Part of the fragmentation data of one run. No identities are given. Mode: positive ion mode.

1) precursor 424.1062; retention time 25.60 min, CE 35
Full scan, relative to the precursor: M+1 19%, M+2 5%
172.9743 34
262.0194 100
388.1914 4
406.1167 9

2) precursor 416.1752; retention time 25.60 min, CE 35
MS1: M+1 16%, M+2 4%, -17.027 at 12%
162.9688 5
222.8340 3
303.1174 3
320.1132 9
320.9672 50
338.8448 100
356.2064 3
398.2501 5
398.9333 7

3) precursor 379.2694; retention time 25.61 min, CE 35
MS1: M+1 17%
112.0746 4
129.1495 21
234.1391 5
305.2252 100
308.2811 2
361.3521 22
362.3199 3

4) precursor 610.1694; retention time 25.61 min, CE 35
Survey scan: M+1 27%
319.1215 29
448.1725 100
481.0800 7
592.3605 4

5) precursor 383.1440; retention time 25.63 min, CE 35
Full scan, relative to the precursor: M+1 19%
145.1422 3
203.0556 10
217.1580 7
221.0244 10
227.0926 4
245.1631 9
263.1273 67
299.1969 2
329.1517 4
347.1444 14
348.2520 7
365.2075 100

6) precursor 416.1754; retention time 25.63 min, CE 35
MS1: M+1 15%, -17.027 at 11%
152.1627 2
162.9848 6
223.0223 2
254.0782 3
303.1187 3
320.8070 67
338.3022 12
338.9332 100
398.3003 2
398.9492 11

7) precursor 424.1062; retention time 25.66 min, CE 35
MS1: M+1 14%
172.9052 33
262.0144 100
388.1847 3
406.1338 8

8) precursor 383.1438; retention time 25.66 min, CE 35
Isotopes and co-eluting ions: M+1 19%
145.0679 2
202.9990 10
217.1113 6
221.1035 10
227.1941 5
245.1931 9
263.0771 66
299.2123 2
329.1102 3
347.1619 13
348.1393 5
365.2021 100

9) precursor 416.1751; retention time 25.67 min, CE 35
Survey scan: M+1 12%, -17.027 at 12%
163.0281 6
222.7774 4
254.1255 2
320.2603 11
321.0319 59
338.2499 15
339.0189 100
399.1454 2

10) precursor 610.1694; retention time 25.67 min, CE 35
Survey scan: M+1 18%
319.0902 25
448.1409 100
481.2123 7
592.2485 2

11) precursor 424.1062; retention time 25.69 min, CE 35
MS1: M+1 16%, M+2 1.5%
172.9709 34
262.0071 100
388.2254 3
406.1487 8

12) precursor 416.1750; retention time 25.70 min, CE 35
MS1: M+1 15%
162.9548 4
302.9406 4
320.8165 57
338.8458 100
356.1414 3

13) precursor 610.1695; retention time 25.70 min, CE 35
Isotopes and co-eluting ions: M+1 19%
319.1996 28
448.1144 100
481.1765 7
592.3931 3

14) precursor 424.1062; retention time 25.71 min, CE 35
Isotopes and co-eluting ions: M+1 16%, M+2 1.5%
172.9777 25
174.0118 3
213.1479 5
262.0798 100
263.0660 12
388.1460 4
406.1670 10
407.2569 2

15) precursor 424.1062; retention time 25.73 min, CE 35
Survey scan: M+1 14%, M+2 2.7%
172.9448 35
261.9888 100
304.0734 2
388.2359 3
406.1554 9

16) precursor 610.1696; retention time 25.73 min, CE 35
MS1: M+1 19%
319.1356 28
448.1863 100
481.2305 8
592.1887 3

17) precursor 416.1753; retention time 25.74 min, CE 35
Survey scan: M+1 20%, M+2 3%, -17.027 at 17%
163.0380 5
302.8612 9
320.8187 72
338.3469 23
339.0561 100
356.1718 3
398.0969 8
398.8744 6

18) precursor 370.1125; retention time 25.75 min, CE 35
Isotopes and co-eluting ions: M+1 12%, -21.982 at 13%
162.0903 4
190.0081 7
208.0260 100
327.2139 5
335.3119 3
352.2398 5

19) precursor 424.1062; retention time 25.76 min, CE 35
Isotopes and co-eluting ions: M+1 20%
172.9677 34
261.9965 100
304.0781 2
388.2088 4
406.1866 9

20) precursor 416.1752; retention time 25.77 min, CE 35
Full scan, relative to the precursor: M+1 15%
162.9263 5
303.1425 3
320.1299 4
320.9213 57
338.8748 100
370.2451 2
380.4140 2
397.6840 3
398.7838 12
406.9629 2

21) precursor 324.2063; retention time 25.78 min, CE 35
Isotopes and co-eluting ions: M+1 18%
212.1243 3
268.1504 100

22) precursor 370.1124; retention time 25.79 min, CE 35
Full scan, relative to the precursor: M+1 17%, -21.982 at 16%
162.0560 5
190.0737 8
208.0331 100
326.1956 2
327.2788 3
351.2093 3
352.3315 4
361.7479 2

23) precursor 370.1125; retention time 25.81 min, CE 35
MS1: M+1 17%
162.1005 5
190.0381 10
208.0885 100
324.2722 2
327.2379 5
328.3126 2
352.2848 4
353.0508 2

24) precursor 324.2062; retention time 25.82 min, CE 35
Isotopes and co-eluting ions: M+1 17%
212.0684 3
268.1743 100

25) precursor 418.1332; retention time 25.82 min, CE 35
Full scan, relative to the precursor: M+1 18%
133.9679 4
136.1030 3
152.1049 14
170.0005 26
332.2767 28
338.2034 8
356.2815 43
374.2888 100
400.1637 58

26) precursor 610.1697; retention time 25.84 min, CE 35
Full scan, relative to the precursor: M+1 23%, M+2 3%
319.0932 29
448.2225 100
481.0679 8
592.2141 3

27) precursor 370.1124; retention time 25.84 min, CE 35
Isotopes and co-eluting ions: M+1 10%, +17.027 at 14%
161.9878 4
190.0489 7
208.0485 100
327.2032 4
351.3584 3
352.2589 3

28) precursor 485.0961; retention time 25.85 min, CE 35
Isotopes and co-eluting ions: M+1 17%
339.1440 2
356.0727 100
467.2379 8

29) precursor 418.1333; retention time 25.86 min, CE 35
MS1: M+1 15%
134.0744 3
135.9088 3
152.0353 10
170.0337 24
332.2139 30
338.2426 6
356.2149 52
374.2238 100
400.2336 60

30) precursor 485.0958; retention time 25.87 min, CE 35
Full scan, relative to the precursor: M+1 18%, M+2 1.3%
339.1234 2
356.1064 100
467.1740 7

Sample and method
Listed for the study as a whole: Petroselinum crispum, blank sample
MS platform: LTQ-FT (Thermo Fisher Scientific)
Sample: tissue: root; cultivar: Paramount; treatment: cultivation shelf grown, 34S labeled; organism: Petroselinum crispum
Data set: LC-MS analysis of parsley
